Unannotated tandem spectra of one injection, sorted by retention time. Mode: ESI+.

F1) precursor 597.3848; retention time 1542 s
579.4046;100 537.6230;42 539.4368;40 341.2629;38 580.5174;35 561.3280;29 241.1242;23 541.3021;20 555.3953;16 459.2698;16 340.3438;14 401.4695;14 446.3167;14 520.3761;14 415.2610;12 430.2295;12 435.2691;12 534.4434;12 535.5103;12 315.2954;11 239.1251;11 521.4842;11

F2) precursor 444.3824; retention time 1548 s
325.3298;100 301.2118;33 164.9208;25 324.3256;22 166.0459;16 289.8703;7 436.7625;7

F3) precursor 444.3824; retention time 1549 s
426.4063;100 325.3709;87 427.3468;74 381.3131;48 384.3060;35 359.2905;31 324.4005;27 301.3359;27 429.1743;25 323.1064;23 399.3699;22 285.3282;21 386.3642;20 435.6601;20 428.3715;15 385.2990;13 416.3789;13 300.3296;13 223.2191;13 389.3720;13 278.3061;12 409.3999;12

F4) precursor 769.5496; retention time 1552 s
761.1088;100 710.6600;46 635.0375;41 709.6846;20 761.7769;20 341.3352;19 711.6147;19 265.1591;18 355.6812;16 635.6707;16 717.3582;15 221.1760;15 739.0649;15 444.3948;13 752.8509;13 399.8815;12 642.3688;11 491.5195;11 684.3850;11 326.3002;10 353.3081;10 740.3277;9

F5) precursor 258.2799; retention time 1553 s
240.2307;100 241.1522;77 90.0553;27 176.2086;15 122.9615;10 215.1041;10 212.1736;9 223.2505;8 58.9652;7 198.0853;7 199.1884;6 226.2107;6 216.9402;6 197.1041;6 157.9442;5 231.1685;5 100.0755;5 216.1233;5 71.9597;5 157.0423;4 62.0850;3 214.0987;3

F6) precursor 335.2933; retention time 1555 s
317.2917;100 191.1786;25 289.2975;19 275.1197;16 111.0316;12 177.1002;11 237.1303;11 149.0399;8 193.9481;8 97.1084;8 123.1442;7 292.2037;7 175.1880;7 109.0907;6 205.2037;6 137.0578;6 189.1822;6 165.0965;6 239.1909;5 125.0980;5 251.2344;5 210.2278;5

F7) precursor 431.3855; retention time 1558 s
244.1227;100 173.1072;31 228.2110;21 209.1340;14 226.1689;10 163.1661;10 191.1133;9 149.0605;5 198.2075;5 272.1780;4 95.0266;4 227.1583;4 131.0672;4 181.2283;4 208.1693;3 242.9252;3 107.0800;3 413.4492;3 386.4407;3 147.1135;3 320.9261;3 193.1297;2

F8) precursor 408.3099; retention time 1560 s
250.1838;100 221.1724;93 266.1831;73 362.3749;67 249.1866;28 363.3038;25 222.1838;22 220.1762;15 406.4630;11 390.4788;9 248.2227;8 294.2641;6 391.4626;6 267.2610;4 278.3294;3 389.4681;3 348.3632;3 206.1390;2 295.2632;2 251.1464;2 372.3865;1

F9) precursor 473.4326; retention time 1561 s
455.3371;100 417.3765;63 456.3596;51 473.4368;22 415.1419;20 410.4909;15 244.1339;14 457.4335;14 413.3124;13 128.8792;10 464.9414;10 429.2422;10 389.0889;9 399.2619;9 428.3708;8 239.2508;8 437.6627;8 441.4688;8 342.2979;7 418.3988;7 357.3279;7 330.0571;7

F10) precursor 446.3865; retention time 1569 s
429.2805;100 430.2286;100 428.3379;78 401.4756;23 411.2244;22 383.3493;21 408.2482;18 437.8243;17 267.2930;14 405.2879;14 255.2299;11 308.3193;11 373.3407;11 276.3224;11 129.0471;10 390.3372;10 389.3484;9 320.3746;9 284.2112;8 143.1026;8 372.4378;7 202.0853;7

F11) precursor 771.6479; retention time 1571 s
754.6815;100 712.6053;86 753.4028;65 727.2073;51 735.1725;36 713.2953;34 586.5680;33 729.7814;31 647.5935;30 743.8583;27 762.7086;27 183.9840;27 673.7442;26 711.5698;24 695.6310;22 503.4446;21 686.3625;20 549.5972;20 486.4289;17 584.5048;17 215.1066;17 533.6345;16

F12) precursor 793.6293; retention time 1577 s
608.7383;100 408.2245;97 695.5543;35 735.6140;31 709.3461;19 284.7274;19 621.4420;17 606.7026;17 361.3197;16 184.0160;16 609.6509;15 676.4874;14 405.2991;14 733.2007;14 505.4583;13 327.1786;13 663.4618;12 590.4399;12 776.4382;12 451.5118;11 720.7765;11 431.0333;10

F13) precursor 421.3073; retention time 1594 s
376.2698;100 403.3492;64 404.3170;10 358.2499;9 361.3198;7 193.0727;6 347.3112;5 239.1641;5 363.3077;4 333.4124;4 365.3273;4 123.0467;3 380.1733;3 154.9853;3 261.2270;3 367.4047;3 317.3698;3 345.3628;2 181.0746;2 389.8116;2 291.2672;2 221.2729;2

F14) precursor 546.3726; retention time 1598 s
529.5065;100 487.3572;73 528.5516;20 460.9913;12 488.4288;12 486.4396;12 527.6457;8 501.9626;7 459.4559;6 500.6656;6 311.3269;6 406.4961;6 415.2507;6 374.8905;6 510.7246;6 462.4271;5 472.4633;5 478.4245;5 345.3367;5 278.1894;4 319.1833;4 427.3266;4

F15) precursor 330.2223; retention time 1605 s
270.2317;100 312.2757;60 313.2096;25 272.2024;19 253.0304;13 254.0938;8 210.0867;7 311.3806;6 287.1948;5 245.1209;5 176.1566;5 235.0584;5 255.0766;4 269.3014;4 310.3316;4 249.1100;4 174.9865;4 246.1902;4 285.2154;4 154.0470;3 111.0303;3 207.1333;3

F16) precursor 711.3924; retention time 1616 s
653.5264;100 694.5502;68 651.4506;51 652.7446;51 693.5544;48 625.6695;24 635.8785;19 626.4053;18 638.1871;16 571.4393;15 659.6155;15 678.5300;15 613.8069;14 523.9034;14 412.3052;13 594.7173;13 612.4163;13 286.2037;13 624.0015;12 590.4243;11 586.8209;10 615.6331;10

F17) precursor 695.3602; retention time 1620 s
594.5145;100 637.4960;89 677.5057;48 571.6244;46 610.3337;43 593.5584;42 635.5219;40 676.6945;33 595.6838;30 619.7842;27 678.3876;21 617.6826;17 639.6467;15 652.3682;15 669.1333;12 636.4446;11 549.4188;10 184.2089;10 579.8958;10 589.2127;9 475.4243;9 469.4514;9

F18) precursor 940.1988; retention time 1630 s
566.2673;100 584.3051;59 340.0749;20 923.3667;8 882.0471;6 854.6638;6 855.3955;6 779.5228;5 880.1424;5 680.3771;4 538.1988;4 922.6781;4 496.3342;3 583.5613;3 847.6888;3 227.1984;3 209.1803;3 808.7596;2 613.3626;2 767.6603;2 879.4433;2 809.8910;2

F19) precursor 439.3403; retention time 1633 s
421.3940;100 383.3553;46 422.3300;41 379.3336;31 403.4445;17 137.0626;15 380.4139;12 139.1820;9 365.3197;9 291.1302;9 249.2630;8 299.2014;8 355.2851;8 307.3294;7 309.2080;7 123.0499;7 109.0117;7 381.4262;6 397.3882;6 281.3202;5 282.3509;5 253.2368;5

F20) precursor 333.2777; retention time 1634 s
333.2770;100 202.2175;6 123.1175;4 123.0813;4 128.9543;3 121.1349;3 109.1017;3 191.1217;2 280.7533;2 199.7655;2 93.0716;2

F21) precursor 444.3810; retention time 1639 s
427.4399;100 426.3587;87 429.1659;41 388.2468;35 381.3398;31 318.2847;26 399.4053;23 384.3418;23 223.1384;17 359.2556;14 311.3640;14 409.3529;14 393.3138;13 363.3950;13 313.2438;12 371.4060;12 434.8081;11 360.1998;10 286.3259;9 341.1349;9 370.3133;9 385.4702;8

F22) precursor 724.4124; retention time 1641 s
600.6678;100 706.6401;86 626.6826;78 707.6620;76 705.8779;64 364.1307;58 627.6594;53 664.3513;51 675.5634;49 649.3998;41 441.5422;39 516.0132;37 648.6883;35 690.3525;33 618.0640;32 666.5363;31 555.2655;31 512.7745;31 587.4598;31 663.2027;31 639.7961;30 583.5577;28

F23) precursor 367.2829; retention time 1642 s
349.3134;100 309.0152;47 165.0668;15 340.1530;14 151.0663;12 137.0728;12 122.9676;11 307.2650;11 109.0193;10 193.1827;9 207.1716;7 323.3321;7 125.0700;6 139.0848;6 183.2017;5 179.0698;5 111.1095;5 235.2224;4 265.3152;4 293.1739;4 251.2086;4 191.1194;4

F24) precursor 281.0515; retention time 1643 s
263.2007;100 245.2165;19 224.7785;16 151.1290;14 139.1393;12 137.0698;11 221.1434;10 169.1617;9 109.1321;7 179.1912;7 223.2272;6 99.0199;6 193.1064;6 105.1409;6 207.1702;5 135.0935;5 143.1558;5 123.0888;5 253.2729;4 205.1182;4 219.1803;4 167.1369;4

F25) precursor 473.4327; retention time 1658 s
455.3972;100 417.2883;51 456.4391;50 428.3638;19 415.3346;15 413.4286;13 340.2713;12 347.4003;12 399.3199;11 437.4520;10 244.2004;9 283.1958;9 438.4549;9 429.3564;8 401.3743;8 411.3388;7 389.0666;7 349.2396;7 383.2097;7 367.1138;7 237.1763;7 372.1714;7

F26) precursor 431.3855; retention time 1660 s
312.2982;100 313.3015;68 311.2952;54 98.9840;50 132.0811;15 166.0502;9 178.0866;8 295.7535;7 289.7925;6 345.1825;6 315.8264;5 208.0500;5 279.8153;5 139.9661;5 241.8625;5 405.2593;5 223.7691;5 138.9375;5

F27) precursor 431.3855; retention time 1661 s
245.1862;100 244.1489;98 229.1765;78 228.1451;70 415.2888;27 174.0738;24 227.1771;21 173.1624;20 209.1344;15 210.1920;15 199.1684;14 198.2256;14 163.1490;12 175.1432;11 181.1360;11 194.1249;11 414.4064;11 164.1008;11 193.0938;10 387.2921;10 182.2271;9 192.1589;8

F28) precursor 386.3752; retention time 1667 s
368.2967;100 369.2695;76 341.3277;36 218.1797;26 297.3474;22 331.2187;16 327.1264;13 340.3604;12 323.3955;10 307.2373;10 308.3090;9 330.3054;9 175.1897;8 328.3604;8 275.1316;8 301.2480;8 288.1790;8 283.2721;7 354.4081;7 326.0807;7 202.0282;7 209.2401;6

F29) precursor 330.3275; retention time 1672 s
313.3021;100 312.3186;14 105.1267;11 275.7542;10 171.9304;10

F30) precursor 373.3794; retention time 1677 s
371.2754;100 343.2777;81 326.3429;73 284.2668;69 128.9530;53 195.0028;48 149.0603;47 160.0309;46 287.8388;43 356.9003;42 236.1173;40 288.7394;38 150.0666;38

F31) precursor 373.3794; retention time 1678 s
357.1732;100 356.3398;72 284.9655;64 313.2802;24 314.3555;23 328.3595;21 261.1715;16 203.2206;15 337.6704;15 257.1714;15 275.2659;15 351.9297;13 149.1186;13 329.3688;12 120.0289;12 315.0984;11 176.1251;11 294.0068;11 255.1633;10 249.1996;10 121.0048;10 331.2199;10

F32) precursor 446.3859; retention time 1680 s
430.2143;100 429.3570;91 226.1578;77 428.3596;43 431.1342;30 383.2982;27 307.1737;15 185.0701;14 386.3604;13 401.3842;12 361.1399;11 221.0730;11 385.7220;10 308.3009;10 402.3182;9 351.0745;9 437.8910;9 389.2014;9 273.2673;9 283.1636;8 343.3362;8 330.1140;8

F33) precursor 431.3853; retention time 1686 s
312.2987;100 98.9842;54 311.2950;27 343.0186;4 210.9506;3 128.9538;3 149.0241;3 425.0378;3 119.8396;3 135.1156;2 158.9955;2 188.8323;2

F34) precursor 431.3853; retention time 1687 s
312.2840;100 320.8621;63 311.3284;41 413.4158;39 244.2298;28 228.1565;23 318.9833;22 343.0092;13 395.2508;12 149.0495;12 373.2356;11 230.2051;11 209.0643;11 371.2271;9 415.3972;8 414.3987;8 347.0476;8 387.3704;7 386.2963;7 350.2662;6 403.3254;5 307.3235;5

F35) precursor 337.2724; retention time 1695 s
307.3499;100 301.3400;61 151.0890;11 139.1695;10 209.2385;9 211.2234;9 193.2185;9 123.1217;9 291.8676;8 294.3000;7 221.2623;7 165.1944;7 109.0371;6 223.2732;6 135.1359;6 295.2506;6 95.1080;6 225.2674;5 181.1205;5 137.0854;5 207.2347;5 274.0880;5

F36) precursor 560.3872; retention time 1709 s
543.3865;100 542.5059;58 497.2488;57 515.4394;43 502.4787;36 501.5129;33 524.2495;26 525.4095;25 475.1442;25 500.5976;22 441.1664;19 541.5865;19 476.4111;18 289.2715;13 503.4035;13 483.3566;10 447.4859;10 516.6096;10 551.4766;10 533.2928;10 477.2612;10 473.5279;10

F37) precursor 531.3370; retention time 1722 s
513.6115;100 514.5063;64 512.9041;54 472.4319;53 471.4004;44 239.1664;36 487.2699;27 486.3603;24 475.4217;24 488.3397;22 375.2773;20 405.4416;18 523.0271;16 421.3893;16 391.4682;15 274.2638;13 430.5043;11 457.1884;11 428.2150;10 419.6690;10 485.4884;10 413.3815;9

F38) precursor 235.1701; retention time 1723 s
118.1183;100 217.2756;50 179.1564;23 207.1883;16 151.1782;13 193.1514;12 188.9557;10 135.1658;7 105.1185;6 131.1727;6 199.1890;5 129.0715;4 147.0156;4 102.9758;4 97.0900;3 176.0541;3 121.1263;3 123.1379;3 178.1589;3 208.2351;2 95.0350;2 165.1066;2

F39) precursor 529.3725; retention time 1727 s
520.5671;100 511.4370;23 521.5443;21 471.4600;10 512.4785;8 493.4726;6 489.1302;4 444.2487;3 470.3021;3 401.4172;3 399.3147;3 483.5130;3 343.2887;3 341.3675;3 469.5482;2 385.3235;2 513.2311;2 484.3887;2 389.1525;2 473.4334;2 455.5512;2 283.2026;2

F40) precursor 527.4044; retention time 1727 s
133.0862;100 177.1124;38 102.0674;12 124.0813;10 221.1381;7 155.0983;5 234.9186;5 128.9548;4 131.0696;4 465.8376;4 146.0935;4 265.1652;4 175.0983;3 503.3212;3 207.9028;3 93.8919;3 257.1460;3 110.8551;3 477.6786;3 238.0864;3 209.1209;2

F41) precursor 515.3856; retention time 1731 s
498.4630;100 497.5164;93 459.4050;50 455.3253;46 377.3731;39 457.4626;39 393.7480;37 413.3293;34 415.6916;29 389.1712;24 441.1961;23 472.5415;21 360.1584;18 207.0964;18 203.0782;18 395.1505;18 481.3941;17 454.3576;17 471.8227;16 215.1765;15 122.9359;15 483.5403;14

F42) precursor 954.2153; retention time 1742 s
580.2407;100 598.2266;67 339.9976;17 869.6955;15 936.8585;7 833.8782;7 552.4449;6 698.2601;5 936.2379;4 562.2153;3 834.7242;3 806.5323;3 867.5078;3 868.3099;3 763.5542;3 808.8034;3 799.5758;3 821.5623;3 896.6912;3 637.6904;3 603.3793;3 600.4351;3

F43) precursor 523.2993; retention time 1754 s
401.2728;100 325.2177;45 116.9755;15 309.2023;12 193.1290;11 221.1134;9 505.4945;7 297.2425;3 311.2621;3 463.2348;2 400.0758;2 247.2401;2 399.2593;2 445.2991;2 115.0330;2 167.1363;1 205.2045;1 233.1676;1 207.1331;1 427.4333;1 401.9637;1 323.3133;1

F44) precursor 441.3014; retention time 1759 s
381.2681;100 385.2385;25 341.2127;10 307.2322;8 363.2584;5 235.1341;5 193.0241;4 325.2383;4 142.9234;3 350.8144;3 177.2001;3 336.0956;3 136.0386;3 132.9692;3 218.9720;3 213.1501;3

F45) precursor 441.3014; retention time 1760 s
381.2894;100 385.2692;44 423.4427;34 413.3369;12 325.2466;11 382.3581;11 329.3381;9 395.3788;9 405.3563;8 424.2837;7 275.3147;6 315.2785;6 383.3486;5 283.2861;4 235.2207;4 409.3931;4 321.2618;3 261.2971;3 209.1732;3 269.3207;3 391.4434;3 341.3897;3

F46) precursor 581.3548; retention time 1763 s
525.2891;100 563.3956;58 523.4719;34 564.4519;30 521.6010;29 545.8493;24 496.0031;22 485.3995;20 526.3536;19 497.1208;17 570.8878;17 439.4442;15 535.5869;15 519.7095;14 441.3734;13 328.9610;11 539.0845;11 421.2202;11 463.5560;11 544.6480;10 430.8133;10 554.3759;10

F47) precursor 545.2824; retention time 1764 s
527.4573;100 528.5196;35 485.2065;35 460.1461;23 489.4818;18 405.3833;17 463.3459;17 487.5161;15 447.3277;14 500.6985;13 515.4576;13 363.3492;13 477.3692;12 414.4806;11 503.3959;11 499.8338;11 461.2447;11 149.0242;9 262.1817;9 471.3547;9 537.5234;9 473.2233;8

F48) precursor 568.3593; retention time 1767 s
523.3215;100 551.5642;33 550.5044;16 284.3086;5 505.4703;5 483.1648;3 533.4352;3 524.2593;3 401.4073;2 508.4453;2 559.3272;2 486.4532;2 167.1501;2 283.2747;2 487.3254;2 436.4010;2 526.3707;2 430.3930;1 472.9415;1 559.9727;1 438.5143;1 506.3831;1

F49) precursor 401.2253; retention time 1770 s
401.2247;100 311.2951;29 345.1623;24 312.2985;8 289.0994;1

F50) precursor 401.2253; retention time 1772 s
311.3616;100 345.2177;65 312.3417;31 383.4027;12 346.1963;5 193.2020;3 355.3076;3 382.4483;3 384.4210;2 117.0742;2 365.4084;2 167.0455;2 392.9485;2 343.2053;2 289.3188;1 297.2079;1 253.2923;1 137.0798;1 284.3026;1

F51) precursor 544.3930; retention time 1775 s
527.5022;100 526.4337;84 509.4974;69 486.4647;36 459.2646;31 535.8842;25 485.4689;23 457.5172;22 355.3102;18 487.4373;18 497.4570;15 432.2348;15 381.4528;13 425.3798;13 386.3197;12 480.1502;12 512.4106;12 499.4544;11 508.5156;11 312.0871;10 460.4414;10 441.2534;9

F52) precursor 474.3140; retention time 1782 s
362.1887;100 195.1385;52 418.2526;36 325.3108;27 306.1257;9 151.1491;3 474.3162;3 128.9535;3 139.0765;2 109.1014;2 149.1350;2 193.0323;2 133.0885;2 434.2089;2 113.8878;2 146.0764;2 241.0838;1 98.0342;1 310.0013;1 111.1059;1 141.8635;1

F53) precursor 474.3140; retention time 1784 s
418.3417;100 457.3945;68 325.3672;17 362.2584;11 456.2988;5 417.3867;5 466.5038;3 340.2895;2 331.2943;2 419.2747;2 348.9685;1 414.1822;1 390.2244;1 389.1374;1

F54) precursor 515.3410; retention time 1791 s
459.3463;100 497.4384;61 441.4333;34 498.2849;22 455.2700;21 506.5618;16 430.2296;15 385.0796;12 440.5050;12 457.4099;12 398.4039;10 499.2650;10 325.3869;8 397.3735;7 427.3799;7 389.3021;7 479.6512;7 483.5218;7 335.4062;7 413.3490;7 263.1790;6 430.9796;6

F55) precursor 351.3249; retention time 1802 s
333.3065;100 293.2790;28 235.2220;22 291.1973;15 165.1419;15 315.3838;14 123.0517;13 151.1817;13 295.1906;12 263.3210;11 197.1374;9 281.2964;8 127.0390;8 112.9644;7 179.1163;6 191.2295;6 301.3604;6 109.0230;5 137.0941;5 221.2604;5 189.2167;5 167.1106;5

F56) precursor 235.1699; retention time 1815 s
118.0937;100 217.2544;28 179.1342;23 177.1880;15 109.1203;11 147.1012;9 175.1315;7 137.0879;5 113.0723;5 149.1960;5 191.2378;4 121.0472;4 157.0993;3 178.1335;3 139.0647;3 122.9925;3 161.1194;3 165.1870;2 193.1138;2 190.0685;2 132.0911;2 151.0399;1

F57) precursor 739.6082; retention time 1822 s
665.6273;100 721.7469;74 399.4526;43 722.7217;39 682.0017;25 680.4981;16 663.4369;15 679.4397;14 677.4506;13 542.4493;13 695.5074;13 491.4742;12 730.9716;11 581.3533;11 381.0762;10 641.6651;10 606.6132;10 654.2397;9 592.3208;8 276.9397;8 647.8244;8 483.1600;7

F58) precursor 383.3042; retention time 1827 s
365.3177;100 323.3867;26 366.3035;18 270.9783;15 325.3302;14 337.3388;12 327.1436;11 95.0632;10 347.4292;10 341.3176;9 151.1695;7 99.1337;7 353.4245;6 299.2545;6 267.2155;6 269.1737;6 249.1679;5 239.2103;5 96.0630;5 257.3107;5 259.1396;5 320.6904;5

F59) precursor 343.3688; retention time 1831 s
287.2956;100 325.3675;42 269.3302;33 293.3322;27 240.2588;21 268.3286;20 81.0649;17 286.3179;16 94.9742;13 283.3553;13 111.1104;13 285.2818;11 267.2938;11 96.1108;10 110.1363;10 82.0553;10 98.1366;9 138.1236;8 83.0418;7 243.3033;7 123.1280;7 112.0907;7

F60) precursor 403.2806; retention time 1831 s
329.2434;100 137.0190;24 403.2809;13 104.9923;1

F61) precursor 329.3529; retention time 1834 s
98.9842;100 174.9927;23 311.3127;21 226.8863;20 255.1210;16 268.2608;14 183.0632;14 209.0965;10 198.9273;8 216.2202;8

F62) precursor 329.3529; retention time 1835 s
284.2469;100 252.9754;76 251.0213;63 311.3528;47 312.2756;19 175.0286;15 273.2086;14 255.1893;13 313.2262;10 268.2997;9 294.2916;8 231.1934;7 270.0649;7 165.0178;6 149.1005;6 245.1756;5 239.1511;5 219.1992;5 209.2022;5 293.2504;4 199.2312;4 299.3493;4

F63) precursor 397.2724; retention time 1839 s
323.2413;100 379.3862;71 341.3188;23 380.4286;10 337.2694;9 351.3553;8 353.3411;7 237.1597;6 193.2144;6 319.3378;6 109.0958;6 295.1928;6 285.2603;6 183.1134;5 110.0496;5 378.3251;5 165.0881;5 194.1975;4 137.1111;4 271.2732;4 352.2441;4 141.1559;3

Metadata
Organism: Homo sapiens
Mass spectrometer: LTQ Orbitrap Velos
Preparation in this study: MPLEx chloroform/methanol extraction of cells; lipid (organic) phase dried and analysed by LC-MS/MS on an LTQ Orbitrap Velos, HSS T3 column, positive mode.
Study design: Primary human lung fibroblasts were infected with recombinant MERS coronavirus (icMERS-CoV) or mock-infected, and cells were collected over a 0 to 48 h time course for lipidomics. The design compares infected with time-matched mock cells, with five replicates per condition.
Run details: time: 48 h; method: lipidomics LC-MS/MS, positive mode, HSS T3, LTQ Orbitrap Velos; treatment: icMERS-CoV infection; material: primary lung fibroblasts
Study: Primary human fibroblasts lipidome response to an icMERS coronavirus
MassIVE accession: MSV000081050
